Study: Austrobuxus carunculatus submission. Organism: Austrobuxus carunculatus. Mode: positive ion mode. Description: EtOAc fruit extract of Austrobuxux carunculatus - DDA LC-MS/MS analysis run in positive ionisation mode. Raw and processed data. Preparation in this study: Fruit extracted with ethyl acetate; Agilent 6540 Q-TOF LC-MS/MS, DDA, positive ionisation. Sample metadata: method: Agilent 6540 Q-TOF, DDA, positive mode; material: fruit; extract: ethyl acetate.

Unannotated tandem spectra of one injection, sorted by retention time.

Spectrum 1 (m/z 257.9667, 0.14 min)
198.929/71.6%
180.920/100.0%

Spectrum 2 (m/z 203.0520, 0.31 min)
148.947/6.9%
120.982/5.4%
120.953/100.0%
120.120/5.1%
98.940/36.9%

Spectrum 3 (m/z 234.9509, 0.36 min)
180.919/100.0%
79.419/12.8%
56.964/39.3%

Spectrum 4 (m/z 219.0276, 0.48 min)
181.107/100.0%

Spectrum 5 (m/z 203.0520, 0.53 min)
138.963/100.0%
85.004/18.1%

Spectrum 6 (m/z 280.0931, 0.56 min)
102.031/36.3%
101.007/54.5%
98.974/25.9%
86.097/100.0%
84.958/37.3%
63.998/96.5%
60.081/75.2%

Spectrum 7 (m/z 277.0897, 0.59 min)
224.956/7.6%
195.083/5.4%
195.023/100.0%
139.075/65.5%
120.936/47.0%
118.997/76.0%
111.009/29.3%
102.951/2.1%
79.020/56.6%

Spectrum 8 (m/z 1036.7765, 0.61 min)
943.176/43.1%
923.690/89.9%
905.687/67.4%
810.612/67.5%
640.716/47.3%
639.157/69.9%
584.438/41.9%
541.152/57.5%
522.714/50.7%
454.320/59.4%
453.373/65.8%
453.342/40.8%
439.141/87.3%
435.336/100.0%
434.309/79.0%
387.806/80.5%
341.139/53.3%
322.245/46.2%
301.994/59.9%
228.157/56.6%
132.101/60.3%
55.053/55.9%

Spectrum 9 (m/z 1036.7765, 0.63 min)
923.693/80.5%
905.682/30.0%
810.602/41.7%
730.273/38.3%
722.688/34.5%
708.154/33.7%
658.175/34.9%
639.231/37.1%
638.159/34.9%
621.655/41.3%
605.067/29.1%
571.656/54.0%
566.620/31.6%
564.176/49.2%
545.097/28.9%
471.357/29.3%
454.322/29.6%
436.121/34.3%
435.332/51.9%
322.250/47.7%
204.070/29.1%
114.091/100.0%

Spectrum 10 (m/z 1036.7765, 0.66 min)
947.260/78.4%
923.682/95.4%
810.610/53.2%
791.225/56.4%
756.192/40.6%
728.078/57.0%
727.207/77.6%
662.554/50.0%
650.251/81.0%
649.629/70.1%
640.602/81.8%
569.085/44.4%
566.407/52.4%
534.162/100.0%
503.074/68.2%
489.135/88.6%
457.113/90.7%
435.328/84.6%
403.134/41.9%
299.123/39.4%
198.047/78.2%
114.090/76.6%

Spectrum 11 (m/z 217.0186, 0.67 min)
176.976/8.2%
139.000/6.2%
130.996/10.3%
123.977/14.8%
123.939/11.6%
122.968/6.4%
120.990/98.3%
113.989/8.9%
105.966/49.1%
104.993/8.8%
101.997/6.7%
100.004/10.1%
99.002/9.0%
91.992/8.0%
90.980/100.0%
87.955/10.2%
87.001/5.9%
81.035/9.2%
79.021/15.9%
78.997/32.2%
61.011/31.5%
60.987/71.4%

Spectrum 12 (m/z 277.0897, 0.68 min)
120.936/100.0%
102.924/21.0%
100.991/13.3%
98.975/7.8%
60.968/3.9%

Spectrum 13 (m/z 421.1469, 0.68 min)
421.150/100.0%
377.118/82.0%
348.087/41.8%
299.053/14.9%
222.967/79.4%
214.769/13.2%
204.959/28.5%
192.979/10.9%
180.956/15.0%
171.896/14.2%
131.051/2.7%
131.001/89.4%
124.936/54.9%
98.974/24.1%
93.032/97.1%

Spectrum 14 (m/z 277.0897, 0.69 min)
265.017/3.8%
235.262/3.1%
193.038/4.4%
180.955/17.2%
179.021/3.4%
126.971/8.9%
120.936/100.0%
102.927/15.1%
97.012/17.7%

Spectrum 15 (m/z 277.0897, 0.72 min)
188.987/7.4%
159.192/2.9%
159.090/8.5%
149.996/20.4%
120.936/100.0%
102.926/25.5%
95.907/2.1%

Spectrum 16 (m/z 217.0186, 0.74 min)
147.976/5.3%
144.991/4.3%
138.999/11.0%
136.007/2.4%
133.023/4.6%
124.008/4.1%
123.976/5.3%
120.990/20.6%
105.966/27.1%
102.995/2.4%
100.006/4.3%
90.980/100.0%
87.001/3.6%
83.050/4.5%
79.021/4.1%
78.997/22.2%
68.992/2.9%
65.039/4.5%
63.998/7.4%
61.011/22.6%
60.986/48.9%
55.017/3.8%

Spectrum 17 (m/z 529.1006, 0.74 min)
386.063/10.9%
337.049/34.9%
301.028/63.2%
295.043/66.0%
277.033/100.0%
275.014/10.3%
262.863/14.0%
259.020/77.7%
257.036/15.6%
236.999/15.0%
233.006/13.1%
231.026/18.6%
215.030/15.6%
213.015/12.8%
187.036/15.2%
181.010/17.0%
161.988/12.4%
139.002/35.7%
137.061/20.0%
137.018/9.2%
127.037/8.6%
79.020/14.3%

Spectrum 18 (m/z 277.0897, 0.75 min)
122.970/12.9%
120.936/100.0%
116.967/14.2%
115.045/2.0%
115.022/36.6%
102.927/55.1%
93.018/13.4%

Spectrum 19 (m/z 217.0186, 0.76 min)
153.012/9.3%
139.985/6.3%
138.997/6.8%
123.976/12.5%
120.990/65.5%
106.974/12.9%
105.997/8.9%
105.966/37.5%
104.995/14.6%
90.980/100.0%
89.970/13.2%
87.955/10.2%
79.020/9.1%
78.997/19.2%
76.964/13.5%
71.980/6.7%
63.998/5.8%
62.017/11.9%
61.010/21.6%
60.987/68.3%
59.979/6.8%
57.034/5.8%

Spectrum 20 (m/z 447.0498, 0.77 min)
428.775/7.2%
291.022/39.9%
273.010/18.0%
256.739/4.5%
255.001/31.1%
231.000/20.9%
227.007/9.5%
213.007/16.2%
194.998/31.7%
184.994/14.4%
178.789/2.3%
176.986/100.0%
154.945/5.3%
152.985/16.4%
151.008/16.0%
148.991/7.8%
134.978/50.0%
132.998/6.9%
132.966/6.1%
126.970/7.9%
118.978/3.0%
116.970/6.9%

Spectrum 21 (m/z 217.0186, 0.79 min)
173.993/9.4%
140.997/7.9%
139.001/17.0%
138.972/8.7%
136.011/6.2%
123.975/5.3%
122.969/12.8%
120.990/84.7%
120.013/11.6%
107.011/9.3%
105.967/40.6%
104.995/13.4%
104.958/11.3%
91.991/14.6%
90.980/90.3%
78.997/8.5%
63.023/8.5%
62.019/6.2%
61.011/46.4%
60.986/100.0%
59.006/6.7%
58.997/9.0%

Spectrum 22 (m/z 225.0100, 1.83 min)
146.994/5.1%
131.944/4.4%
103.005/100.0%
102.941/8.5%
100.991/55.3%
87.981/17.9%
80.057/4.7%

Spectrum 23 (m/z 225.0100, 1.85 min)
119.048/11.6%
103.006/100.0%
101.996/37.3%
100.989/13.5%
87.983/32.3%
79.020/4.9%
68.983/40.6%

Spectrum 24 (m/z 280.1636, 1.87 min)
118.924/25.7%
105.070/58.7%
79.054/55.6%
79.020/100.0%

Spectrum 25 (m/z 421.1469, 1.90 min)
250.675/4.0%
178.093/29.3%
79.021/100.0%

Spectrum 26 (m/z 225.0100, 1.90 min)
175.159/2.9%
132.905/3.7%
103.005/100.0%
101.998/10.9%
100.992/14.4%
93.068/5.3%
87.982/27.6%
78.986/5.6%
68.980/3.1%

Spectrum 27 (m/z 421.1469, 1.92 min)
421.144/39.7%
246.953/3.1%
246.882/100.0%
230.949/61.5%
114.091/26.5%
79.020/23.9%

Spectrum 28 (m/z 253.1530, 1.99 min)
224.983/65.3%
157.959/100.0%
112.965/21.9%
98.974/37.8%

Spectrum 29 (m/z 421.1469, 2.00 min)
421.151/56.2%
377.122/12.7%
252.970/25.0%
155.031/3.4%
126.969/100.0%
79.021/24.7%

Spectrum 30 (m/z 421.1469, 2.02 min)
421.143/84.8%
403.134/4.7%
377.183/3.5%
377.116/100.0%
359.109/21.1%
227.175/50.1%
201.001/15.9%
190.978/43.5%
79.020/99.3%

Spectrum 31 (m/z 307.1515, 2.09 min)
307.148/79.2%
186.127/17.0%
173.027/34.1%
153.904/23.7%
143.029/46.3%
130.992/45.9%
79.021/28.6%
60.070/2.2%
60.045/100.0%

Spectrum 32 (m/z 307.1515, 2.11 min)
307.148/58.9%
164.048/5.9%
150.947/5.1%
150.916/70.3%
148.880/63.5%
81.067/22.8%
79.023/11.9%
69.033/77.2%
56.965/100.0%

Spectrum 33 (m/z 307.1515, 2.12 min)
307.150/100.0%
241.295/12.4%
233.871/6.0%
223.043/3.4%
109.101/7.5%
103.008/26.8%
95.048/24.9%
84.958/2.7%

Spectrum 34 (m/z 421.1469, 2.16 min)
421.147/95.1%
418.505/6.2%
377.163/8.2%
377.122/56.5%
270.050/100.0%
153.949/61.2%
119.086/37.7%
114.091/44.0%
85.886/13.1%

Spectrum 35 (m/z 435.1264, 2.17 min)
435.124/100.0%
417.118/32.4%
244.140/26.6%
221.796/9.7%
216.977/63.3%
202.057/24.0%
147.081/19.5%
144.996/18.8%
125.023/2.9%
124.991/57.3%
119.129/11.2%

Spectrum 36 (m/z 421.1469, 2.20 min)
421.144/100.0%
379.297/7.5%
377.251/12.1%
377.123/11.6%
324.261/16.5%
311.889/76.1%
306.026/2.5%
171.046/40.2%
163.022/2.2%
159.118/24.7%
146.976/42.0%
69.071/84.7%
56.966/41.5%

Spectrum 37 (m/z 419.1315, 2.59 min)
419.134/100.0%
259.125/47.5%
237.058/39.5%
223.220/2.9%
213.086/56.5%
180.130/3.9%
180.092/7.3%
162.063/27.3%

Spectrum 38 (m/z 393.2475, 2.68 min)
393.247/100.0%
391.142/1.0%
383.889/0.7%
313.355/0.6%
241.052/5.6%
229.084/2.5%
223.075/2.8%
208.975/3.2%
123.064/10.8%
117.019/2.3%
83.049/1.6%
81.069/4.1%
79.062/0.6%
79.048/0.7%
79.022/11.4%

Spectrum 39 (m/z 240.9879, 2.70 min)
186.186/4.7%
115.022/2.3%
100.950/10.7%
84.959/100.0%
79.020/7.8%
56.965/12.7%

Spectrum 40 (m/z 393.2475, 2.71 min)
393.245/100.0%
358.152/19.9%
191.141/23.4%
188.143/7.1%
141.068/29.9%
132.944/8.1%
107.086/5.5%

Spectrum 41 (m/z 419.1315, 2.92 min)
419.127/60.4%
401.179/14.8%
401.122/100.0%
245.116/7.6%
235.019/30.1%
201.105/39.9%
163.049/4.6%
155.070/9.9%
105.067/31.9%
100.971/18.1%
57.903/5.8%

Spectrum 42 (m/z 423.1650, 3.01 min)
423.163/100.0%
339.269/1.7%
211.114/2.1%
105.070/12.1%
91.056/14.5%

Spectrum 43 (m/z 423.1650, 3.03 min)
423.162/42.0%
306.035/37.7%
271.120/8.7%
233.021/35.0%
215.034/15.2%
207.069/36.3%
185.137/3.4%
185.094/100.0%
170.108/15.6%
148.083/46.5%
111.044/41.0%
102.996/43.4%

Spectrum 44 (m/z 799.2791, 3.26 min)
420.134/11.1%
419.132/95.6%
404.139/5.5%
403.137/100.0%
301.104/2.3%

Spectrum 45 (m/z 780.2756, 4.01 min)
756.222/2.8%
755.223/9.8%
737.208/2.9%
711.200/4.6%
590.703/27.3%
590.202/46.2%
419.102/8.1%
401.131/5.2%
401.090/4.1%
400.128/100.0%
391.125/6.0%
378.130/4.5%
375.075/17.2%
369.128/12.3%
360.123/3.3%
357.100/5.8%
357.065/2.9%
339.093/3.1%
338.127/2.9%
313.074/4.8%
301.143/3.6%
257.154/2.9%

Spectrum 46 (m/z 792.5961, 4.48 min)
792.596/100.0%
775.589/3.1%
774.586/30.6%
679.512/1.4%
661.503/4.2%
548.417/2.0%
454.327/0.7%
435.333/2.6%
341.247/0.6%
322.249/2.0%
228.159/1.0%
209.165/2.4%
114.091/1.2%

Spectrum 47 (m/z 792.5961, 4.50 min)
792.596/100.0%
775.589/3.5%
774.586/27.8%
756.573/0.6%
679.511/1.4%
661.502/4.3%
548.417/2.0%
435.333/2.0%
341.244/0.8%
322.248/2.2%
209.165/1.2%
114.091/0.8%

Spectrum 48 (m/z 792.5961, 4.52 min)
792.597/100.0%
775.589/2.9%
774.585/28.9%
679.510/2.4%
662.507/0.8%
661.501/5.4%
566.428/0.7%
548.417/2.2%
454.329/0.8%
435.332/3.4%
341.244/1.0%
322.248/2.9%
228.160/0.9%
209.166/1.8%
114.092/1.0%
96.081/0.6%

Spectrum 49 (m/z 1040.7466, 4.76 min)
910.307/43.8%
825.485/2.6%
825.409/69.7%
725.569/11.3%
684.732/8.0%
631.654/100.0%

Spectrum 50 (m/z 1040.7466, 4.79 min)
956.716/40.8%
955.635/20.8%
933.004/9.7%
893.186/22.9%
840.953/24.6%
767.372/23.1%
679.057/49.1%
659.894/23.9%
653.261/38.7%
649.057/27.7%
637.151/35.3%
628.792/17.3%
628.214/33.4%
628.138/13.3%
567.239/19.9%
509.202/77.0%
482.230/74.6%
466.310/44.4%
445.148/22.6%
377.953/100.0%
302.161/26.4%
112.047/28.2%

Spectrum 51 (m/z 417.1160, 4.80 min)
417.121/55.8%
373.067/14.9%
322.250/7.4%
321.043/70.7%
272.097/46.3%
225.082/66.7%
205.900/30.1%
186.063/48.1%
178.942/19.6%
152.047/27.2%
137.107/2.7%
137.059/100.0%
123.011/67.1%
114.963/31.1%
114.090/24.4%
97.063/57.5%
95.868/8.5%

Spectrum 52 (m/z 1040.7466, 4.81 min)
995.204/30.2%
966.918/18.8%
959.911/18.0%
956.387/22.2%
923.030/46.0%
843.694/17.1%
843.239/21.6%
645.753/31.3%
631.188/16.9%
572.192/67.5%
535.219/3.0%
535.157/85.4%
509.474/3.5%
509.206/44.3%
507.183/100.0%
500.572/19.1%
447.909/12.0%
433.162/65.0%
415.031/25.0%
387.456/25.3%
377.069/15.8%
357.128/38.5%

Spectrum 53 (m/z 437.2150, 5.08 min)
437.215/100.0%
419.207/12.7%
410.798/1.3%
303.053/4.2%
241.084/4.9%
185.042/5.4%
163.075/12.8%
147.010/3.3%
122.107/2.2%
114.091/6.5%
81.068/4.8%

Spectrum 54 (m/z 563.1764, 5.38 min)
466.348/2.9%
419.203/3.0%
279.061/6.7%
255.134/2.7%
253.119/2.6%
231.065/4.9%
231.049/7.2%
229.147/10.6%
223.111/2.3%
197.131/7.7%
163.076/4.9%
153.019/100.0%
144.055/7.9%
137.098/5.3%
125.021/2.5%
119.936/2.4%
114.090/10.3%
67.056/7.5%

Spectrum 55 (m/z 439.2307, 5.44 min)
439.231/100.0%
433.881/1.0%
379.660/1.7%
311.147/1.7%
241.052/2.0%
239.105/3.4%
209.170/2.4%
209.097/2.4%
187.041/12.6%
165.019/3.6%
135.077/8.0%
121.066/5.3%
69.041/1.7%
55.054/13.1%

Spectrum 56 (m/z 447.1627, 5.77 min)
447.162/27.7%
429.933/11.7%
429.264/9.8%
407.132/32.1%
387.142/24.7%
373.133/42.7%
365.228/11.4%
248.031/34.7%
237.107/54.6%
231.097/29.5%
227.065/2.8%
201.006/100.0%
154.021/56.4%
153.019/17.0%

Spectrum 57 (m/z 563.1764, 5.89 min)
455.180/4.7%
411.165/4.7%
380.170/2.6%
303.121/6.6%
287.129/6.0%
253.080/4.4%
237.096/4.6%
236.081/3.9%
229.137/2.7%
215.106/3.3%
213.055/3.2%
211.072/8.5%
207.062/4.4%
194.018/9.6%
191.069/9.7%
163.040/6.3%
153.018/100.0%
151.078/7.5%
123.081/10.1%
123.046/6.9%
120.089/4.6%
79.017/5.7%

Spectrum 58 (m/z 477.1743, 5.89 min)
445.729/14.5%
417.155/85.7%
388.255/28.7%
358.037/25.4%
357.440/10.8%
350.997/77.4%
337.140/11.5%
270.879/20.3%
266.948/16.1%
257.102/23.9%
222.106/67.8%
131.049/100.0%
121.101/33.3%

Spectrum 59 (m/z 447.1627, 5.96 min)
447.165/18.5%
379.250/46.4%
367.282/38.5%
333.171/25.2%
321.129/16.1%
311.085/15.3%
257.074/15.1%
248.784/5.5%
185.131/30.4%
177.094/100.0%
134.103/10.7%

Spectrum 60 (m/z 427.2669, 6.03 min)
229.085/56.5%
207.123/39.1%
196.053/15.7%
170.993/14.4%
153.016/57.7%
99.044/40.4%
97.114/3.0%
97.064/80.9%
59.037/100.0%

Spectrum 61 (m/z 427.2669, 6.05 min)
427.264/100.0%
264.176/2.5%
259.149/22.9%
253.047/9.3%
209.087/40.7%
207.127/13.5%
186.159/2.7%
186.139/2.5%
186.097/65.5%
135.080/41.0%
125.059/24.4%
114.091/62.4%

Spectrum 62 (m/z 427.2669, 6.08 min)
427.266/100.0%
373.458/2.7%
372.759/1.3%
367.219/1.3%
367.176/23.6%
331.212/1.3%
331.153/27.5%
265.179/10.2%
235.115/12.4%
229.170/24.5%
211.064/19.2%
176.060/1.7%
152.078/9.7%
114.090/8.3%
79.054/17.0%

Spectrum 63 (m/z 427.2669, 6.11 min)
427.263/58.9%
289.132/17.4%
239.093/28.7%
219.068/34.5%
217.094/33.3%
211.094/7.5%
211.064/100.0%
208.179/90.7%
207.802/3.5%
199.091/62.2%
144.094/72.8%
114.090/24.5%
85.063/52.7%
81.068/62.6%
69.070/70.4%
